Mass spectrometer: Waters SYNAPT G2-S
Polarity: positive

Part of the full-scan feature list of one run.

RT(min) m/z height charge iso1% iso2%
6.12 124.081 2.0e2 - - -
6.12 201.107 2.0e2 - - -
6.12 115.972 1.2e2 - - -
6.12 78.977 1.1e2 - - -
6.14 214.138 4.3e2 - - -
6.14 197.124 3.3e2 - - -
6.14 284.293 2.8e2 - - -
6.14 192.935 2.7e2 - - -
6.14 115.001 2.6e2 - - -
6.14 238.149 1.6e2 - - -
6.14 140.985 1.5e2 - - -
6.15 95.966 2.8e2 - - -
6.15 126.980 2.5e2 - - -
6.15 236.934 2.2e2 - - -
6.15 88.974 1.7e2 - - -
6.15 261.904 1.2e2 - - -
6.15 99.505 1.0e2 - - -
6.16 301.077 2.6e2 - - -
6.16 161.090 2.5e2 - - -
6.16 141.929 1.7e2 - - -
6.17 284.237 4.9e2 - - -
6.17 158.956 1.5e2 - - -
6.18 229.101 4.2e2 - - -
6.18 181.102 2.5e2 - - -
6.18 190.938 1.2e2 - - -
6.20 202.641 4.1e2 - - -
6.20 201.103 4.1e2 - - -
6.20 118.079 2.7e2 - - -
6.20 133.079 2.2e2 - - -
6.20 258.881 2.1e2 - - -
6.20 135.074 1.5e2 - - -
6.21 172.602 5.7e2 - - -
6.21 284.233 4.2e2 - - -
6.21 344.227 3.2e2 - - -
6.21 89.053 2.3e2 - - -
6.21 195.117 1.8e2 - - -
6.21 90.969 1.6e2 - - -
6.22 157.996 2.5e2 - - -
6.22 149.016 2.1e2 - - -
6.22 99.953 1.7e2 - - -
6.22 328.205 3.0e2 - - -
6.22 320.207 2.6e2 - - -
6.22 168.008 2.5e2 - - -
6.22 115.957 2.3e2 - - -
6.22 372.261 2.2e2 - - -
6.22 365.157 5.2e2 - - -
6.22 139.957 2.9e2 - - -
6.22 138.965 2.3e2 - - -
6.24 170.091 2.5e2 - - -
6.24 312.326 1.3e2 - - -
6.25 229.138 5.9e2 1 27 -
6.25 112.948 5.1e2 - - -
6.25 208.938 2.6e2 - - -
6.26 194.113 6.1e2 - - -
6.26 105.026 1.4e2 - - -
6.27 187.120 2.0e2 - - -
6.27 218.104 1.5e2 - - -
6.27 262.860 1.1e2 - - -
6.28 130.001 2.8e2 - - -
6.28 134.936 1.9e2 - - -
6.28 199.936 1.4e2 - - -
6.29 191.936 4.4e2 - - -
6.29 114.964 3.2e2 - - -
6.29 166.952 2.9e2 - - -
6.29 284.232 2.1e2 - - -
6.29 133.058 1.3e2 - - -
6.30 141.977 5.5e2 - - -
6.30 127.974 2.8e2 - - -
6.30 192.142 9.2e1 - - -
6.34 136.924 3.6e2 - - -
6.34 236.936 3.2e2 - - -
6.34 183.108 3.0e2 - - -
6.34 275.144 2.9e2 - - -
6.34 201.882 2.8e2 - - -
6.35 140.061 3.7e2 - - -
6.35 245.132 3.3e2 - - -
6.35 229.100 3.2e2 - - -
6.35 413.274 3.0e2 - - -
6.35 98.979 2.2e2 - - -
6.35 128.100 1.6e2 - - -
6.35 136.105 1.6e2 - - -
6.35 239.084 1.3e2 - - -
6.36 116.969 3.6e2 - - -
6.36 114.085 3.6e2 - - -
6.36 219.053 2.6e2 - - -
6.36 222.955 2.2e2 - - -
6.36 219.892 2.0e2 - - -
6.36 199.176 1.7e2 - - -
6.36 127.950 1.7e2 - - -
6.38 327.202 2.0e2 - - -
6.38 177.943 1.7e2 - - -
6.38 74.090 1.4e2 - - -
6.38 259.114 2.4e2 - - -
6.38 284.293 2.1e2 - - -
6.38 281.050 1.3e2 - - -
6.38 86.945 1.1e2 - - -
6.39 214.916 4.1e2 - - -
6.39 135.985 2.0e2 - - -
6.39 599.407 1.9e2 - - -
6.43 261.128 3.2e2 - - -
6.43 429.246 2.3e2 - - -
6.43 195.118 2.0e2 - - -
6.43 70.934 8.2e1 - - -
6.44 171.094 4.7e2 - - -
6.44 223.092 1.7e2 - - -
6.45 151.916 3.3e2 - - -
6.45 138.983 2.7e2 - - -
6.45 193.924 1.6e2 - - -
6.45 218.136 1.1e2 - - -
6.45 281.097 1.0e2 - - -
6.47 174.179 4.4e2 - - -
6.47 131.944 2.9e2 - - -
6.47 233.066 2.8e2 - - -
6.47 413.269 2.6e2 - - -
6.47 279.862 1.8e2 - - -
6.47 93.967 9.1e1 - - -
6.48 257.097 5.9e2 - - -
6.48 118.079 3.4e2 - - -
6.48 145.028 2.6e2 - - -
6.48 165.983 1.8e2 - - -
6.48 467.255 1.4e2 - - -
6.50 190.928 4.7e2 - - -
6.50 140.959 2.2e2 - - -
6.50 101.052 1.4e2 - - -
6.50 222.956 1.0e2 - - -
6.51 149.017 4.6e2 - - -
6.51 177.106 2.3e2 - - -
6.51 416.290 2.1e2 - - -
6.51 140.953 1.3e2 - - -
6.55 172.128 3.7e2 - - -
6.55 183.095 2.1e2 - - -
6.55 88.945 2.0e2 - - -
6.57 192.943 4.6e2 - - -
6.57 155.064 2.3e2 - - -
6.60 183.108 4.0e2 - - -
6.60 413.270 3.1e2 - - -
6.60 124.080 2.7e2 - - -
6.60 135.984 2.3e2 - - -
6.60 174.143 2.2e2 - - -
6.62 142.959 3.7e2 - - -
6.62 300.197 2.9e2 - - -
6.62 140.988 1.7e2 - - -
6.62 135.074 1.3e2 - - -
6.62 133.920 1.2e2 - - -
6.62 230.142 1.0e2 - - -
6.63 208.939 3.3e2 - - -
6.63 111.037 1.1e2 - - -
6.65 231.096 6.5e2 - - -
6.65 199.148 4.1e2 - - -
6.65 170.972 3.7e2 - - -
6.65 229.140 2.8e2 - - -
6.65 144.074 2.6e2 - - -
6.65 101.942 2.1e2 - - -
6.67 199.144 3.9e2 - - -
6.67 179.101 3.0e2 - - -
6.67 130.001 2.8e2 - - -
6.67 110.001 2.2e2 - - -
6.70 158.090 5.4e2 - - -
6.70 140.996 2.9e2 - - -
6.70 143.951 2.8e2 - - -
6.70 166.952 1.7e2 - - -
6.72 170.112 1.9e2 - - -
6.72 201.881 1.6e2 - - -
6.72 222.121 1.5e2 - - -
6.75 97.984 2.4e2 - - -
6.75 275.143 2.1e2 - - -
6.77 137.958 5.3e2 - - -
6.77 112.949 4.9e2 - - -
6.77 95.966 2.7e2 - - -
6.77 137.034 2.5e2 - - -
6.77 140.959 2.1e2 - - -
6.77 133.080 1.7e2 - - -
6.79 213.106 5.0e2 - - -
6.79 134.052 1.7e2 - - -
6.80 181.927 4.4e2 - - -
6.80 112.964 1.7e2 - - -
6.80 183.958 1.5e2 - - -
6.80 273.129 1.4e2 - - -
6.80 187.088 1.2e2 - - -
6.81 140.990 2.4e2 - - -
6.81 207.980 1.4e2 - - -
6.81 209.977 1.3e2 - - -
6.83 109.962 2.1e2 - - -
6.83 125.100 1.1e2 - - -
6.85 301.073 3.3e2 - - -
6.85 112.960 1.8e2 - - -
6.85 313.908 1.3e2 - - -
6.87 218.134 1.8e2 - - -
6.89 94.958 5.5e2 - - -
6.89 99.961 2.9e2 - - -
6.89 309.935 2.5e2 - - -
6.89 251.122 2.0e2 - - -
6.89 152.972 1.4e2 - - -
6.89 140.995 1.3e2 - - -
6.91 213.104 4.1e2 - - -
6.91 195.117 2.6e2 - - -
6.91 166.952 2.2e2 - - -
6.91 416.233 2.0e2 - - -
6.91 156.075 1.9e2 - - -
6.92 174.121 3.1e2 - - -
